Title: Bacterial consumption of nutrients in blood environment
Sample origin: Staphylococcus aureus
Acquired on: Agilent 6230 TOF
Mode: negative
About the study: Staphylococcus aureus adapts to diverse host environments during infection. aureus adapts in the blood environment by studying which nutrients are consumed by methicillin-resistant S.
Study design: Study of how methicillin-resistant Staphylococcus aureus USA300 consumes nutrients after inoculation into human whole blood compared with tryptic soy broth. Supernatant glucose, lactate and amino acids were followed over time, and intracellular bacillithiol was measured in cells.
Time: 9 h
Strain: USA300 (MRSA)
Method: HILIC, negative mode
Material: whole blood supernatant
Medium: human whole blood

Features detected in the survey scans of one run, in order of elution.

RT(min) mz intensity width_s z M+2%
3.62 573.494 1.2e4 72 - -
3.62 738.456 1.1e4 55 1 -
3.62 103.001 9.8e3 119 - -
3.62 219.053 8.8e3 75 - -
3.62 397.146 7.3e3 66 - -
3.62 699.475 6.9e3 73 - -
3.64 301.068 1.2e4 37 - -
3.64 341.193 8.3e3 14 - -
3.64 198.069 7.1e3 57 - -
3.65 130.956 2.9e4 89 - -
3.65 736.457 2.7e4 53 - -
3.65 240.098 1.6e4 99 - -
3.65 173.041 1.3e4 6 - -
3.65 100.002 9.1e3 113 - -
3.65 679.393 6.6e3 41 - -
3.65 271.069 6.1e3 21 - -
3.67 571.496 2.9e4 72 1 -
3.67 737.454 2.4e4 54 - -
3.67 174.831 1.3e4 71 - -
3.67 72.993 7.8e3 93 - -
3.67 627.552 6.6e3 68 - -
3.67 167.016 6.3e3 17 - -
3.67 298.089 6.2e3 28 - -
3.67 351.058 6.1e3 6 - -
3.69 178.841 2.0e4 88 - -
3.69 168.835 1.8e4 55 - -
3.69 257.818 1.2e4 55 - -
3.69 201.049 1.1e4 9 - -
3.69 149.013 7.6e3 18 - -
3.69 148.026 7.0e3 97 - -
3.70 598.515 3.3e4 62 - -
3.70 278.903 8.9e3 13 - -
3.70 445.137 8.5e3 18 - -
3.70 161.001 6.7e3 4 - -
3.70 601.526 6.4e3 36 - -
3.70 402.119 6.0e3 13 - -
3.72 255.821 9.5e3 41 - -
3.72 167.835 7.8e3 75 - -
3.72 600.527 7.6e3 64 - -
3.72 466.258 6.0e3 32 - -
